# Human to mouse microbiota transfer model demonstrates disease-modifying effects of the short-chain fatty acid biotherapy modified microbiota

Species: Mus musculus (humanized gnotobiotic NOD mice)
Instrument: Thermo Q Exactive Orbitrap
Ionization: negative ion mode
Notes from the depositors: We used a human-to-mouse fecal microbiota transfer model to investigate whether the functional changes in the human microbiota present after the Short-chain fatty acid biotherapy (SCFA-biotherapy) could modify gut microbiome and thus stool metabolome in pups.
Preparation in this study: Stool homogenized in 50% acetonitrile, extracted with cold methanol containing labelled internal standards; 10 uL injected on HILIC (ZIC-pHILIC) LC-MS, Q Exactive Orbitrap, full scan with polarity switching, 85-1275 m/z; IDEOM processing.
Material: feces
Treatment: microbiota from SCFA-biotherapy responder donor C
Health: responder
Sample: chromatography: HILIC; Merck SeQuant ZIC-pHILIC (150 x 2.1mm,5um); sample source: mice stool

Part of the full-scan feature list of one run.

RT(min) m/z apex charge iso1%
3.78 327.253 2.2e6 - -
3.78 441.300 1.9e6 - -
3.78 415.358 1.5e6 - -
3.80 353.269 2.7e6 - -
3.80 279.191 2.7e6 - -
3.80 491.319 1.8e6 - -
3.80 417.337 1.4e6 - -
3.83 274.123 2.2e6 - -
3.84 268.168 2.1e6 - -
3.84 491.276 1.5e6 - -
3.84 475.288 1.4e6 - -
3.86 235.170 2.2e6 - -
3.86 281.146 1.9e6 - -
3.86 187.097 1.6e6 - -
3.87 462.298 2.4e6 - -
3.87 521.334 2.3e6 - -
3.87 426.195 1.1e6 - -
3.89 297.127 2.5e6 - -
3.89 330.134 2.4e6 - -
3.89 507.275 2.0e6 - -
3.89 179.592 1.6e6 - -
3.89 276.137 1.4e6 - -
3.90 533.298 2.9e6 - -
3.90 279.282 2.8e6 - -
3.90 262.122 2.2e6 - -
3.90 377.233 2.0e6 - -
3.90 461.328 1.6e6 - -
3.90 394.230 1.4e6 - -
3.92 584.356 2.0e6 - -
3.92 256.167 1.6e6 - -
3.92 155.609 1.6e6 - -
3.92 557.274 1.2e6 - -
3.93 498.292 2.6e6 - -
3.93 281.300 2.3e6 - -
3.93 241.259 2.2e6 - -
3.93 326.306 1.8e6 - -
3.93 628.323 1.6e6 - -
3.95 269.678 1.7e6 - -
3.96 312.229 2.5e6 - -
3.96 325.202 2.2e6 - -
3.96 256.140 2.0e6 - -
3.96 417.336 1.8e6 - -
3.96 455.315 1.6e6 - -
3.96 415.358 1.4e6 - -
3.96 500.234 1.3e6 - -
3.99 395.164 2.4e6 - -
3.99 279.192 2.2e6 - -
3.99 526.290 1.7e6 - -
3.99 473.329 1.6e6 - -
4.01 281.281 2.9e6 - -
4.01 502.290 1.8e6 - -
4.01 292.196 1.5e6 - -
4.02 143.107 2.3e6 - -
4.02 278.181 2.1e6 - -
4.02 321.109 1.7e6 - -
4.02 320.730 1.7e6 - -
4.02 488.310 1.6e6 - -
4.02 398.164 1.5e6 - -
4.04 267.634 1.5e6 - -
4.04 255.196 1.2e6 - -
4.05 475.340 1.9e6 - -
4.05 277.173 1.7e6 - -
4.05 429.373 1.6e6 - -
4.05 395.243 1.6e6 - -
4.07 378.174 2.0e6 - -
4.07 269.212 1.2e6 - -
4.08 464.276 1.4e6 - -
4.10 332.251 2.3e6 - -
4.10 582.339 2.2e6 - -
4.10 265.146 1.9e6 - -
4.10 225.104 1.7e6 - -
4.10 523.305 1.6e6 - -
4.10 461.329 1.3e6 - -
4.10 581.324 1.3e6 - -
4.11 473.328 1.5e6 - -
4.11 323.077 1.5e6 - -
4.11 162.023 1.5e6 - -
4.11 268.167 1.2e6 - -
4.13 274.123 2.0e6 - -
4.13 378.137 2.0e6 - -
4.13 495.309 1.4e6 - -
4.13 227.129 1.4e6 - -
4.16 479.296 2.8e6 - -
4.16 524.301 1.9e6 - -
4.17 219.175 2.8e6 - -
4.17 267.160 1.6e6 - -
4.17 579.309 1.5e6 - -
4.17 183.102 1.0e6 - -
4.17 485.291 9.8e5 - -
4.19 396.185 1.9e6 - -
4.19 628.324 1.6e6 - -
4.19 511.327 1.4e6 - -
4.20 279.192 1.4e6 - -
4.22 480.308 2.2e6 - -
4.22 455.241 1.8e6 - -
4.22 269.148 1.7e6 - -
4.22 254.111 1.5e6 - -
4.22 296.231 1.4e6 - -
4.22 359.279 1.3e6 - -
4.23 242.176 2.0e6 - -
4.23 255.634 1.9e6 - -
4.23 291.189 1.7e6 - -
4.23 509.324 1.2e6 - -
4.23 349.238 1.1e6 - -
4.25 94.980 1.9e6 - -
4.25 200.173 1.3e6 - -
4.26 436.282 2.7e6 - -
4.26 449.326 2.4e6 - -
4.26 401.253 2.1e6 - -
4.26 203.083 1.7e6 - -
4.26 142.100 1.6e6 - -
4.26 453.232 1.3e6 - -
4.26 457.335 1.3e6 - -
4.28 619.421 2.0e6 - -
4.28 563.329 1.9e6 - -
4.28 227.119 1.8e6 - -
4.28 248.093 1.7e6 - -
4.28 645.493 1.4e6 - -
4.28 280.220 1.4e6 - -
4.29 390.202 2.4e6 - -
4.29 313.108 2.3e6 - -
4.31 513.272 2.4e6 - -
4.31 285.207 2.2e6 - -
4.31 281.216 2.1e6 - -
4.31 619.296 2.1e6 - -
4.31 463.342 2.0e6 - -
4.31 275.649 1.3e6 - -
4.31 265.217 1.1e6 - -
4.32 279.282 1.7e6 - -
4.32 332.268 1.5e6 - -
4.32 277.157 1.4e6 - -
4.32 303.100 1.2e6 - -
4.32 455.316 1.1e6 - -
4.32 308.267 9.3e5 - -
4.34 341.196 1.3e6 - -
4.34 100.985 8.3e5 - -
4.37 521.335 2.8e6 - -
4.37 243.149 2.5e6 - -
4.37 297.126 2.4e6 - -
4.37 242.608 1.7e6 - -
4.37 256.168 1.6e6 - -
4.38 391.212 2.4e6 - -
4.38 423.273 1.7e6 - -
4.38 488.310 1.6e6 - -
4.38 584.355 1.5e6 - -
4.38 413.182 1.3e6 - -
4.41 226.614 2.7e6 - -
4.41 243.171 2.3e6 - -
4.41 257.164 2.3e6 - -
4.41 278.180 2.2e6 - -
4.43 477.278 2.2e6 - -
4.43 311.296 2.0e6 - -
4.43 199.134 2.0e6 - -
4.43 582.337 1.9e6 - -
4.44 441.195 2.0e6 - -
4.44 280.252 1.6e6 - -
4.44 465.270 1.5e6 - -
4.44 286.178 1.4e6 - -
4.46 283.178 2.9e6 - -
4.46 276.138 1.7e6 - -
4.47 533.302 2.5e6 - -
4.47 274.123 2.1e6 - -
4.47 445.199 1.8e6 - -
4.47 283.188 1.7e6 - -
4.49 250.655 2.9e6 - -
4.49 373.259 2.9e6 - -
4.49 510.253 1.5e6 - -
4.49 187.590 1.2e6 - -
4.50 283.103 1.7e6 - -
4.50 245.048 1.5e6 - -
4.50 314.209 1.2e6 - -
4.52 520.331 2.8e6 - -
4.52 561.306 2.6e6 - -
4.52 316.634 2.2e6 - -
4.52 257.166 1.7e6 - -
4.52 473.328 1.5e6 - -
4.52 262.122 1.3e6 - -
4.53 512.835 2.2e6 - -
4.53 404.274 2.0e6 - -
4.55 650.348 2.2e6 - -
4.55 95.952 1.4e6 - -
4.56 394.229 1.5e6 - -
4.56 242.175 1.5e6 - -
4.58 425.288 2.4e6 - -
4.58 264.165 1.8e6 - -
4.58 505.349 1.8e6 - -
4.59 241.099 2.3e6 - -
4.59 229.155 1.6e6 - -
4.61 570.310 2.9e6 - -
4.61 369.228 2.4e6 - -
4.61 129.055 2.2e6 - -
4.61 489.321 2.0e6 - -
4.61 375.274 1.9e6 - -
4.61 115.076 1.7e6 - -
4.61 503.299 1.6e6 - -
4.61 112.985 1.6e6 - -
4.61 394.132 1.3e6 - -
4.62 500.273 2.9e6 - -
4.62 248.092 1.9e6 - -
4.62 501.283 1.8e6 - -
4.62 488.311 1.7e6 - -
4.62 263.630 1.5e6 - -
4.64 546.274 2.1e6 - -
4.64 289.112 2.0e6 - -
4.64 494.332 2.0e6 - -
4.64 450.296 1.9e6 - -
4.66 283.104 2.9e6 - -
4.66 349.140 2.9e6 - -
4.66 298.117 2.3e6 - -
4.66 203.129 2.3e6 - -
4.66 271.155 1.8e6 - -
4.66 391.211 1.5e6 - -
4.67 220.094 2.6e6 - -
4.67 393.264 2.6e6 - -
4.67 561.306 2.5e6 - -
4.67 185.118 2.4e6 - -
4.67 362.227 2.4e6 - -
4.67 188.096 2.4e6 - -
4.67 233.101 2.4e6 - -
4.67 163.105 2.3e6 - -
4.67 317.640 2.2e6 - -
4.67 469.226 2.1e6 - -
4.67 379.249 1.9e6 - -
4.67 601.288 1.9e6 - -
4.67 544.259 1.9e6 - -
4.67 365.198 1.8e6 - -
4.67 250.641 1.5e6 - -
4.67 271.130 1.4e6 - -
4.69 389.253 2.9e6 - -
4.69 205.099 2.8e6 - -
4.69 563.322 2.6e6 - -
4.69 276.138 2.5e6 - -
4.69 183.102 2.4e6 - -
4.69 248.142 2.2e6 - -
4.69 202.128 2.2e6 - -
4.69 267.160 2.2e6 - -
4.69 491.286 2.1e6 - -
4.69 325.141 2.0e6 - -
4.69 234.144 1.9e6 - -
4.69 95.952 1.7e6 - -
4.69 401.254 1.7e6 - -
4.69 92.065 1.5e6 - -
4.70 301.202 2.8e6 - -
4.70 407.175 2.7e6 - -
4.70 379.212 2.5e6 - -
4.70 211.097 1.7e6 - -
4.70 266.127 1.7e6 - -
4.72 150.097 1.9e6 - -
4.72 483.276 1.7e6 - -
4.72 197.118 1.1e6 - -
4.73 315.127 1.6e6 - -
4.75 563.269 1.8e6 - -
4.76 557.329 1.2e6 - -
4.76 473.329 9.7e5 - -
4.76 297.040 8.9e5 - -
4.78 490.361 2.2e6 - -
4.78 493.291 1.4e6 - -
4.78 257.163 8.9e5 - -
4.79 225.113 1.1e6 - -
4.79 469.295 1.0e6 - -
4.81 313.108 1.7e6 - -
4.81 271.228 1.4e6 - -
4.81 380.152 1.2e6 - -
4.81 185.106 7.2e5 - -
4.82 447.346 1.1e6 - -
4.82 509.287 1.0e6 - -
4.84 580.323 1.2e6 - -
4.84 375.274 1.1e6 - -
4.85 513.271 1.6e6 - -
4.85 450.262 1.4e6 - -
4.85 433.331 1.3e6 - -
4.87 512.333 1.7e6 - -
4.87 469.330 1.2e6 - -
4.87 276.139 8.9e5 - -
4.87 245.564 7.8e5 - -
4.88 556.326 2.9e6 - -
4.88 283.084 1.3e6 - -
4.88 100.985 1.1e6 - -
4.88 315.126 1.0e6 - -
4.88 123.902 7.1e5 - -
4.91 283.204 1.6e6 - -
4.91 283.104 9.8e5 - -
4.93 283.120 1.4e6 - -
4.93 505.348 1.3e6 - -
4.93 305.107 8.7e5 - -
4.94 395.165 1.1e6 - -
4.94 223.100 7.9e5 - -
4.96 101.061 1.1e6 - -
4.96 304.117 8.8e5 - -
4.97 476.277 2.2e6 - -
4.97 143.107 1.9e6 - -
4.97 94.980 1.7e6 - -
4.97 577.300 1.4e6 - -
4.97 219.175 1.2e6 - -
4.97 331.122 1.1e6 - -
4.97 579.312 1.0e6 - -
4.99 449.326 2.1e6 - -
4.99 392.289 1.5e6 - -
4.99 469.226 1.5e6 - -
5.00 815.567 2.9e6 - -
5.00 243.171 2.5e6 - -
5.00 237.113 2.3e6 - -
5.00 463.304 2.3e6 - -
5.00 471.242 2.2e6 - -
5.00 489.321 2.1e6 - -
5.00 248.092 2.1e6 - -
5.00 390.201 2.0e6 - -
5.00 458.275 2.0e6 - -
5.00 214.108 1.8e6 - -
5.00 252.572 1.5e6 - -
5.00 374.161 1.3e6 - -
5.00 164.113 1.3e6 - -
5.00 353.196 1.3e6 - -
5.00 597.273 1.3e6 - -
5.00 264.637 1.0e6 - -
5.02 183.102 2.7e6 - -
5.02 209.118 2.6e6 - -
5.02 392.181 2.6e6 - -
5.02 269.176 2.6e6 - -
5.02 202.129 2.4e6 - -
5.02 317.150 2.3e6 - -
5.02 235.654 2.2e6 - -
5.02 319.131 2.0e6 - -
5.02 205.099 1.9e6 - -
5.02 417.249 1.9e6 - -
5.02 287.150 1.9e6 - -
5.02 245.139 1.9e6 - -
5.02 448.206 1.8e6 - -
5.02 567.254 1.8e6 - -
5.02 411.208 1.8e6 - -
5.02 355.176 1.7e6 - -
5.02 335.162 1.6e6 - -
5.02 279.087 1.2e6 - -
5.02 408.210 1.2e6 - -
5.02 241.118 1.1e6 - -
5.02 440.210 1.1e6 - -
5.02 237.078 9.7e5 - -
5.03 253.119 2.8e6 - -
5.03 403.233 2.7e6 - -
5.03 381.191 2.7e6 - -
5.03 465.322 2.5e6 - -
5.03 421.160 2.4e6 - -
5.03 251.614 2.4e6 - -
5.03 266.151 2.3e6 - -
5.03 327.181 2.2e6 - -
5.03 319.212 2.2e6 - -
5.03 245.564 2.2e6 - -
5.03 221.083 2.1e6 - -
5.03 272.093 2.1e6 - -
5.03 193.070 2.1e6 - -
5.03 201.113 2.1e6 - -
5.03 450.224 2.0e6 - -
5.03 115.076 1.9e6 - -
5.03 317.114 1.9e6 - -
5.03 267.160 1.9e6 - -
5.03 128.035 1.8e6 - -
5.03 272.136 1.7e6 - -
5.03 339.178 1.7e6 - -
5.03 539.251 1.6e6 - -
5.03 259.119 1.6e6 - -
5.03 271.130 1.6e6 - -
5.03 493.229 1.5e6 - -
5.03 412.238 1.5e6 - -
5.03 544.258 1.4e6 - -
5.03 261.171 1.3e6 - -
5.03 154.062 1.3e6 - -
5.03 227.093 1.2e6 - -
5.03 332.117 1.2e6 - -
5.03 425.188 1.2e6 - -
5.03 363.154 1.1e6 - -
5.03 95.952 1.0e6 - -
5.03 101.820 8.7e5 - -
5.05 407.176 2.9e6 - -
5.05 225.113 2.9e6 - -
5.05 271.155 2.8e6 - -
5.05 211.097 2.7e6 - -
5.05 229.155 2.4e6 - -
5.05 391.209 2.2e6 - -
5.05 304.615 2.2e6 - -
5.05 404.193 2.0e6 - -
5.05 276.639 1.9e6 - -
5.05 211.081 1.9e6 - -
5.05 309.146 1.9e6 - -
5.05 330.203 1.9e6 - -
5.05 329.197 1.8e6 - -
5.05 224.608 1.7e6 - -
5.05 300.193 1.5e6 - -
5.05 275.186 1.4e6 - -
5.05 370.197 1.3e6 - -
5.05 347.207 1.3e6 - -
5.05 174.097 1.2e6 - -
5.05 380.175 1.1e6 - -
5.05 364.185 8.6e5 - -
5.06 246.111 2.6e6 - -
5.06 409.259 2.6e6 - -
5.06 315.181 2.6e6 - -
5.06 466.292 2.1e6 - -
5.06 399.202 2.0e6 - -
5.06 336.156 1.9e6 - -
5.06 197.118 1.4e6 - -
